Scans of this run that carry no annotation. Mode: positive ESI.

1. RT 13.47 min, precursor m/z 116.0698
92.9498 <0.05>
116.0704 <1.00>

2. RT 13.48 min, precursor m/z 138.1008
75.0284 <0.11>
96.0666 <0.11>
110.0722 <0.20>
119.9520 <0.07>
120.0550 <0.10>
138.1029 <1.00>

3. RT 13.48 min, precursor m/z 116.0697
74.9365 <0.05>
92.9499 <0.07>
94.9442 <0.06>
116.0720 <1.00>

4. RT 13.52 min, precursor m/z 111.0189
88.0022 <0.28>
88.0640 <0.07>
97.0085 <1.00>
98.0077 <0.14>
100.0130 <0.23>
101.0100 <0.07>
106.0134 <0.48>
107.0138 <0.05>
109.0153 <0.21>
111.0175 <0.08>

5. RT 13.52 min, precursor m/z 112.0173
88.0036 <0.48>
89.0000 <0.07>
97.0089 <1.00>
98.0068 <0.09>
99.0019 <0.06>
100.0104 <0.33>
106.0132 <0.52>
107.0134 <0.24>
108.0095 <0.05>
109.0182 <0.22>

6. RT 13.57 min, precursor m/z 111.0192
88.0041 <0.20>
89.0001 <0.12>
97.0091 <1.00>
98.0061 <0.09>
99.0033 <0.05>
100.0112 <0.08>
106.0138 <0.67>
107.0131 <0.04>
109.0163 <0.08>
111.0167 <0.10>

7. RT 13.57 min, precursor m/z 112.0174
88.0036 <0.28>
89.0026 <0.27>
90.0000 <0.10>
97.0082 <1.00>
98.0069 <0.36>
101.0008 <0.08>
106.0147 <0.60>
107.0065 <0.19>
109.0162 <0.16>
110.0137 <0.11>

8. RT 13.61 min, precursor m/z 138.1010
80.9458 <0.06>
81.0713 <0.07>
97.0761 <0.07>
116.9729 <0.15>
120.0438 <0.05>
121.0370 <0.07>
122.0785 <0.07>
122.0915 <0.05>
126.0090 <0.08>
138.1017 <1.00>

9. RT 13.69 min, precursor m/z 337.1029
160.0338 <0.09>
200.8595 <0.10>
205.0172 <0.07>
253.9767 <0.08>
266.9843 <0.09>
277.9087 <0.08>
287.8720 <0.08>
296.1220 <0.08>
299.0468 <0.11>
337.1039 <1.00>

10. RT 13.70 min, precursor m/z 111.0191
88.0042 <0.26>
88.9991 <0.18>
93.0019 <0.04>
95.0574 <0.05>
97.0086 <1.00>
98.0082 <0.13>
106.0143 <0.47>
107.0120 <0.17>
109.0170 <0.09>
111.0153 <0.11>

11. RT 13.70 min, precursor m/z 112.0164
88.0016 <0.35>
89.0014 <0.05>
97.0086 <1.00>
98.0056 <0.15>
101.0102 <0.05>
106.0127 <0.47>
107.0123 <0.09>
109.0159 <0.09>
110.0161 <0.14>
112.0178 <0.10>

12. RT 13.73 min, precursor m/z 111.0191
82.0726 <0.12>
88.0042 <0.38>
93.0686 <0.10>
97.0082 <1.00>
98.0055 <0.20>
100.0118 <0.23>
106.0132 <0.35>
107.0109 <0.37>
109.0175 <0.10>
111.0209 <0.34>

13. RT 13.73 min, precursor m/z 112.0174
88.0053 <0.09>
88.9991 <0.24>
92.9993 <0.10>
96.0462 <0.09>
97.0087 <1.00>
98.0087 <0.26>
106.0141 <0.91>
107.0109 <0.43>
109.0184 <0.17>
110.0168 <0.10>

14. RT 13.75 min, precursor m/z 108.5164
106.0119 <1.00>

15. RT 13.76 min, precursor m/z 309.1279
80.9462 <0.09>
82.9284 <0.09>
82.9472 <0.10>
168.9672 <0.09>
208.9120 <0.10>
241.0152 <0.12>
266.0977 <0.08>
275.0125 <0.13>
307.1859 <0.12>
309.1283 <1.00>

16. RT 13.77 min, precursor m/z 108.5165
98.5118 <0.85>
108.5175 <1.00>

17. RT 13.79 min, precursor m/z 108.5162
97.0111 <0.84>
99.5118 <0.46>
106.0125 <0.81>
108.5184 <1.00>

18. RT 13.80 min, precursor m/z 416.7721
80.9472 <1.00>
82.9445 <0.31>
183.0415 <0.11>
190.9014 <0.20>
191.9005 <0.11>
200.8601 <0.11>
208.9059 <0.13>
371.1818 <0.12>
376.8210 <0.12>
414.3025 <0.11>

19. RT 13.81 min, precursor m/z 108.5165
98.0095 <1.00>
98.9483 <0.33>

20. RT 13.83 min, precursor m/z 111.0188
88.0017 <0.98>
97.0087 <1.00>
97.0909 <0.12>
98.0059 <0.64>
100.0178 <0.22>
104.9017 <0.10>
106.0117 <0.53>
109.0205 <0.19>
111.0174 <0.16>

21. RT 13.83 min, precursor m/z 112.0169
78.9980 <0.15>
88.0014 <0.23>
97.0080 <1.00>
98.0051 <0.30>
99.0065 <0.17>
105.9983 <0.08>
106.0146 <0.33>
107.0128 <0.17>
109.0174 <0.19>
110.0153 <0.06>

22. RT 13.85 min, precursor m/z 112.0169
83.9960 <0.06>
88.0018 <0.19>
89.0006 <0.15>
97.0090 <1.00>
98.0056 <0.23>
100.0129 <0.10>
106.0117 <0.44>
107.0097 <0.14>
109.0203 <0.14>
110.0151 <0.08>

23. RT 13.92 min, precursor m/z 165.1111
83.0529 <0.33>
119.9756 <0.44>
123.0864 <0.46>
123.8926 <0.51>
124.0800 <1.00>
125.0889 <0.29>
137.1074 <0.48>
148.0892 <0.64>
149.0557 <0.54>
149.0776 <0.59>

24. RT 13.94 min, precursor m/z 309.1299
80.9468 <0.11>
82.9470 <0.09>
120.0664 <0.07>
140.9000 <0.07>
172.9722 <0.07>
207.1992 <0.11>
226.0105 <0.08>
228.1363 <0.07>
268.3069 <0.08>
309.1292 <1.00>

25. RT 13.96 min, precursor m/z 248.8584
80.9460 <1.00>
124.0824 <0.28>
125.0890 <0.20>
183.9666 <0.10>
184.8863 <0.13>
189.0661 <0.09>
192.1132 <0.10>
193.0667 <0.07>
206.8961 <0.09>
247.1620 <0.24>

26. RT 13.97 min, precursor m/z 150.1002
80.9487 <0.43>
122.0608 <0.18>
124.0849 <0.08>
127.9365 <0.05>
150.1006 <1.00>

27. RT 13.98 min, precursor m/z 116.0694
74.9363 <0.17>
110.9598 <0.12>
116.0695 <1.00>

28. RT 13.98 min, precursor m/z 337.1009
122.9796 <0.05>
138.0502 <0.10>
169.1178 <0.07>
179.1050 <0.08>
184.8840 <0.07>
217.0471 <0.08>
299.1269 <0.07>
335.1649 <0.09>
335.2253 <0.06>
337.1048 <1.00>

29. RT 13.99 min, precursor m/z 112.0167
88.0034 <0.34>
89.0016 <0.07>
97.0081 <1.00>
98.0064 <0.19>
101.0102 <0.05>
106.0108 <0.38>
107.0107 <0.05>
109.0198 <0.31>
110.0152 <0.17>
112.0196 <0.12>

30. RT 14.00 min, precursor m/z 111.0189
78.9958 <0.13>
79.9970 <0.10>
88.0021 <0.22>
89.0021 <0.11>
97.0070 <1.00>
98.0060 <0.20>
106.0137 <0.96>
107.0111 <0.15>
109.0192 <0.54>
111.0183 <0.38>

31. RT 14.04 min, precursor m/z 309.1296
83.0784 <0.09>
90.9761 <0.17>
140.9075 <0.17>
155.0715 <0.10>
184.8878 <0.11>
214.1190 <0.11>
217.2402 <0.12>
226.9489 <0.11>
307.1999 <0.12>
309.1289 <1.00>

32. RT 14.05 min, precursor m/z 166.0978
124.0863 <0.58>
125.0794 <0.26>
125.1024 <0.14>
145.0200 <0.08>
148.0628 <0.10>
148.0847 <0.16>
149.1061 <0.08>
150.0925 <0.06>
166.1008 <1.00>

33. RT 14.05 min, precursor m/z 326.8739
90.9735 <0.88>
158.9615 <1.00>
172.0878 <0.11>
228.8970 <0.09>
256.9536 <0.13>
261.8976 <0.26>
279.9084 <0.19>
284.9091 <0.18>
297.1207 <0.11>
325.1993 <0.10>

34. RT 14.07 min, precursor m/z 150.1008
80.9484 <0.22>
82.9424 <0.19>
107.9635 <0.06>
109.0733 <0.08>
111.0862 <0.04>
112.8410 <0.11>
124.1117 <0.06>
132.1054 <0.11>
134.0586 <0.08>
150.1004 <1.00>

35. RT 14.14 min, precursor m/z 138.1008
80.0488 <0.04>
80.9478 <0.05>
81.0100 <0.03>
95.0546 <0.06>
97.0720 <0.05>
116.9478 <0.05>
116.9715 <0.05>
138.1013 <1.00>

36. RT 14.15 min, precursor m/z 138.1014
116.9691 <0.14>
118.9761 <0.07>
138.0998 <1.00>

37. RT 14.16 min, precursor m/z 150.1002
80.9494 <0.10>
82.9453 <0.07>
108.0638 <0.06>
115.0536 <0.07>
133.0726 <0.17>
150.1012 <1.00>

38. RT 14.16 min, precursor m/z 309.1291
80.9461 <0.29>
82.9425 <0.09>
128.1426 <0.13>
175.0369 <0.21>
186.9977 <0.09>
191.0311 <0.10>
225.1166 <0.09>
275.1105 <0.09>
307.1620 <0.13>
309.1300 <1.00>

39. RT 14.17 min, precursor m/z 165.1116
83.0580 <0.17>
124.0865 <0.45>
125.0792 <0.13>
126.0656 <0.10>
138.9402 <0.08>
141.9799 <0.08>
147.0946 <0.09>
148.0921 <0.12>
149.0785 <0.12>
165.1130 <1.00>

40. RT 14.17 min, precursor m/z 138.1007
80.9468 <0.07>
97.0776 <0.17>
118.9590 <0.07>
120.0572 <0.16>
122.0648 <0.09>
138.1023 <1.00>

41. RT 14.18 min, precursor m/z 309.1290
82.9429 <0.11>
90.9762 <0.11>
139.1552 <0.11>
158.9642 <0.16>
175.0592 <0.10>
222.1516 <0.11>
243.9500 <0.18>
269.2874 <0.11>
290.1770 <0.12>
309.1322 <1.00>

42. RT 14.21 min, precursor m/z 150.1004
80.9463 <0.49>
88.8934 <0.05>
96.0695 <0.07>
108.0839 <0.06>
108.9021 <0.04>
110.0692 <0.06>
110.0866 <0.05>
133.0728 <0.10>
133.9284 <0.08>
150.1014 <1.00>

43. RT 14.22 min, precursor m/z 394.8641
90.9752 <0.51>
158.9627 <0.73>
170.0426 <0.14>
176.9708 <0.26>
190.8994 <0.10>
216.9199 <0.14>
226.8906 <0.11>
226.9494 <1.00>
227.9599 <0.10>
336.9675 <0.12>

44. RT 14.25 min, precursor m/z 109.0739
83.0590 <0.04>
109.0746 <1.00>

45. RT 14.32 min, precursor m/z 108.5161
107.9682 <0.46>
108.0859 <1.00>

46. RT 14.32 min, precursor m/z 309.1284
80.9460 <0.36>
82.9435 <0.17>
90.9748 <0.17>
170.0846 <0.17>
172.9520 <0.14>
223.0176 <0.14>
228.1214 <0.12>
252.8716 <0.14>
269.1389 <0.17>
309.1297 <1.00>

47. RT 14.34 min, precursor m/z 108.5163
98.0130 <1.00>

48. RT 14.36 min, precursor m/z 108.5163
97.0105 <1.00>
107.0089 <0.85>

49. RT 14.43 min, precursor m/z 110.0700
78.9990 <0.03>
87.9993 <0.02>
89.0007 <0.04>
93.0417 <0.03>
97.0089 <0.29>
98.0062 <0.03>
102.8520 <0.05>
106.0152 <0.10>
110.0701 <1.00>

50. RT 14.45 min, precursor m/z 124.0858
83.0598 <0.01>
124.0859 <1.00>

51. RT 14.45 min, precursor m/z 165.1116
109.0387 <0.10>
123.0923 <0.16>
124.0846 <0.38>
125.0795 <0.33>
147.0924 <0.21>
147.9268 <0.11>
148.0876 <0.26>
149.0884 <0.13>
154.0185 <0.11>
165.1119 <1.00>

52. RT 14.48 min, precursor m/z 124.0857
123.0512 <0.01>
123.0905 <0.11>
123.9647 <0.01>
124.0378 <0.01>
124.0858 <1.00>

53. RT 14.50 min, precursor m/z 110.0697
78.9970 <0.03>
88.0032 <0.03>
97.0089 <0.08>
106.0133 <0.06>
110.0701 <1.00>

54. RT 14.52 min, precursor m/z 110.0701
78.9989 <0.04>
83.0562 <0.03>
88.0059 <0.05>
97.0099 <0.33>
98.0081 <0.03>
104.0276 <0.03>
106.0171 <0.15>
107.0137 <0.05>
110.0705 <1.00>

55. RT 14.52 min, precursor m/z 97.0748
81.0538 <0.05>
97.0737 <1.00>

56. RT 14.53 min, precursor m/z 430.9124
90.9752 <0.41>
108.9829 <0.09>
158.9615 <0.45>
226.9496 <1.00>
252.8719 <0.15>
294.9374 <0.26>
296.8658 <0.10>
320.8603 <0.11>
361.1223 <0.08>
429.2375 <0.08>

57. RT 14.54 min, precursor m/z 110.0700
97.0080 <0.17>
106.0124 <0.17>
110.0695 <1.00>

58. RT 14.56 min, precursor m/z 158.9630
90.9759 <1.00>
158.9670 <0.04>

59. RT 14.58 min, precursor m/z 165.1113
83.0594 <0.13>
123.0763 <0.05>
123.0896 <0.06>
124.0863 <0.15>
125.0796 <0.19>
141.0493 <0.04>
148.0854 <0.10>
149.0922 <0.05>
153.0254 <0.05>
165.1124 <1.00>

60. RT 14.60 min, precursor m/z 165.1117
83.0602 <0.08>
109.0424 <0.04>
123.0901 <0.08>
124.0295 <0.05>
124.0845 <0.05>
125.0783 <0.07>
147.1016 <0.05>
148.0853 <0.17>
149.0876 <0.08>
165.1119 <1.00>

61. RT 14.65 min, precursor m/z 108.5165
82.0577 <0.07>
87.0028 <0.12>
96.0100 <0.08>
97.0085 <0.07>
98.0119 <1.00>
99.0376 <0.10>
106.0132 <0.05>

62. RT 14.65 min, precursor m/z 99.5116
78.9979 <0.03>
83.9947 <0.04>
88.0034 <0.36>
89.0024 <0.03>
97.0085 <1.00>
98.0059 <0.19>

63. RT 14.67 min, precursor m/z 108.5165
86.0048 <0.10>
87.0043 <1.00>
88.0056 <0.04>
96.0086 <0.60>
97.0105 <0.24>
98.0127 <0.88>
100.0134 <0.06>
104.9999 <0.06>
105.0179 <0.15>
106.0135 <0.06>

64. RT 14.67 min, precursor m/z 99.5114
74.9354 <0.05>
87.0024 <0.08>
88.0035 <0.35>
88.0215 <0.05>
89.0022 <0.06>
92.9470 <0.04>
96.0102 <0.11>
96.9807 <0.04>
97.0089 <1.00>
98.0052 <0.14>

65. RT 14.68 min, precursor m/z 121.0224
88.0064 <0.26>
88.0231 <1.00>
96.9363 <0.25>
97.0113 <0.33>
98.9437 <0.36>
106.0132 <0.34>
110.9138 <0.36>
111.0189 <0.65>
112.9655 <0.56>
118.9655 <0.53>

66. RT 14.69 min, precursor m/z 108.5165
77.9984 <0.22>
85.9419 <0.04>
86.9548 <0.05>
87.0043 <1.00>
90.9472 <0.05>
95.0303 <0.15>
96.0083 <0.80>
98.0134 <0.42>
104.0168 <0.04>
105.0139 <0.15>

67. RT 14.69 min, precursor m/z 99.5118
74.9347 <0.04>
77.9989 <0.05>
78.9995 <0.06>
87.0033 <0.25>
88.0026 <0.35>
89.0031 <0.04>
96.0083 <0.20>
97.0089 <1.00>
97.0294 <0.03>
98.0070 <0.25>

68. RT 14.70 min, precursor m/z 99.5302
79.0171 <0.07>
87.0036 <0.73>
88.0047 <0.18>
88.0222 <0.07>
89.0007 <0.08>
90.9427 <0.07>
96.0088 <1.00>
97.0086 <0.71>
97.0269 <0.23>
98.0048 <0.09>

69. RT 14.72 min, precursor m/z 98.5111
77.9967 <0.04>
78.9985 <0.03>
86.0053 <0.06>
87.0034 <1.00>
88.0046 <0.04>
90.9462 <0.07>
95.0137 <0.06>
95.0309 <0.05>
96.0080 <0.67>
97.0099 <0.21>

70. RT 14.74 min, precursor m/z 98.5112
77.9978 <0.07>
86.0055 <0.07>
87.0030 <1.00>
88.0052 <0.05>
90.9478 <0.05>
95.0099 <0.08>
96.0083 <0.91>
97.0091 <0.02>

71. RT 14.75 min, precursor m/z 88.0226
77.9966 <1.00>
86.0034 <0.47>

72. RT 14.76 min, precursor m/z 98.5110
77.9996 <0.08>
86.0056 <0.09>
86.9691 <0.03>
87.0036 <1.00>
88.0049 <0.08>
88.0220 <0.05>
90.9465 <0.13>
95.0084 <0.10>
96.0081 <0.90>
97.0104 <0.12>

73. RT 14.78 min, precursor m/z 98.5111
77.0012 <0.04>
77.9990 <0.06>
86.0055 <0.11>
87.0030 <0.92>
88.0235 <0.03>
90.9477 <0.10>
91.9638 <0.02>
95.0093 <0.10>
96.0082 <1.00>
97.0062 <0.08>

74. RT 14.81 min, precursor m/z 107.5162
86.0042 <1.00>
87.0068 <0.50>
90.9462 <0.23>
95.0104 <0.75>
95.0321 <0.27>
99.0010 <0.27>
99.9477 <0.32>
103.9838 <0.13>
104.0636 <0.14>

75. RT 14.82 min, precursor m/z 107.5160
86.0056 <1.00>
87.0052 <0.43>
88.9349 <0.26>
88.9470 <0.19>
95.0055 <0.44>
104.0360 <0.27>
106.0138 <0.34>

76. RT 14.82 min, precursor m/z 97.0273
78.9874 <0.20>
87.0028 <1.00>
87.0791 <0.08>
90.9454 <0.16>

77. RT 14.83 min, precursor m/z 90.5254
77.9936 <0.04>
79.0173 <0.05>
87.0031 <1.00>
87.1040 <0.02>
88.0040 <0.08>
88.0219 <0.34>
88.0747 <0.02>

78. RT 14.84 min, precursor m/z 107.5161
86.0027 <0.61>
87.0022 <0.49>
95.0098 <0.75>
96.0081 <0.51>
98.0120 <1.00>
104.0204 <0.59>
105.0117 <0.51>

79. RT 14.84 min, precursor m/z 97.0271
77.9966 <0.41>
86.0070 <0.47>
87.0033 <1.00>

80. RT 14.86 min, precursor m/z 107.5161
76.9987 <0.31>
81.0326 <0.30>
86.0055 <1.00>
87.0019 <0.29>
96.0067 <0.32>

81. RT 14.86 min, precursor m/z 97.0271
77.9967 <0.19>
87.0025 <1.00>
90.9428 <0.04>
95.0129 <0.08>

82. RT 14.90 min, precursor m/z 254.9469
169.9323 <0.45>
195.9091 <0.33>
203.9362 <0.15>
213.9203 <0.56>
214.9073 <0.14>
223.9107 <0.14>
227.9910 <0.14>
231.9325 <0.34>
236.9359 <0.24>
254.9489 <1.00>

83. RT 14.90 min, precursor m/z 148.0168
95.9751 <0.18>
107.9467 <0.13>
122.9682 <0.27>
123.9625 <1.00>
124.9619 <0.18>
130.0072 <0.34>
133.9575 <0.15>
135.0137 <0.16>
138.9489 <0.15>
148.0153 <0.81>

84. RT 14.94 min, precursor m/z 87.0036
84.9595 <0.27>
87.0034 <1.00>

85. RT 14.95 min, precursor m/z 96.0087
77.9969 <0.08>
83.0367 <0.08>
86.0037 <0.23>
87.0029 <1.00>
90.9501 <0.08>
93.9486 <0.04>
94.0665 <0.14>
96.0087 <0.55>

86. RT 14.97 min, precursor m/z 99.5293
77.9979 <0.14>
79.0180 <0.04>
81.9353 <0.04>
86.0080 <0.08>
87.0038 <1.00>
88.0034 <0.04>
90.9468 <0.18>
95.0106 <0.05>
96.0085 <0.56>
97.0075 <0.05>

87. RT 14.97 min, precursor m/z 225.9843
97.9699 <0.25>
128.9479 <0.35>
141.9564 <0.55>
146.9692 <0.24>
154.9637 <0.25>
159.9665 <1.00>
163.9380 <0.39>
181.9493 <0.79>
186.9527 <0.50>
204.9664 <0.42>

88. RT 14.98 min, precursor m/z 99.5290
77.9977 <0.02>
86.0064 <0.05>
87.0036 <1.00>
88.0038 <0.04>
90.9461 <0.09>
95.0103 <0.03>
96.0090 <0.60>
97.0091 <0.09>
97.9627 <0.02>
98.0089 <0.03>

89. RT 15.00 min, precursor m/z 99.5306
77.9983 <0.06>
86.0088 <0.04>
87.0035 <1.00>
90.9491 <0.09>
96.0085 <0.58>
97.0095 <0.05>
98.0095 <0.03>

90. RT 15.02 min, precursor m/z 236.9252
168.9259 <0.35>
169.9291 <0.16>
183.9143 <0.30>
186.9383 <0.32>
203.9356 <0.16>
204.9436 <0.18>
213.9209 <1.00>
214.8994 <0.16>
219.9280 <0.15>
234.9460 <0.24>

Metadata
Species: Citrus sinensis
Acquired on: maXis 4G
Preparation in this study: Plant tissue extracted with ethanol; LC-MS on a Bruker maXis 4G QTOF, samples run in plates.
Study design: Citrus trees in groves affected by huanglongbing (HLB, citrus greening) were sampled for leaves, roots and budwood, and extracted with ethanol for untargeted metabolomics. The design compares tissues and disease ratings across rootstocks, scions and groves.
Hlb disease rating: 3
Genotype: rootstock: Cleopatra Mandarin
Strain: Temple
Material: Roots
Dataset: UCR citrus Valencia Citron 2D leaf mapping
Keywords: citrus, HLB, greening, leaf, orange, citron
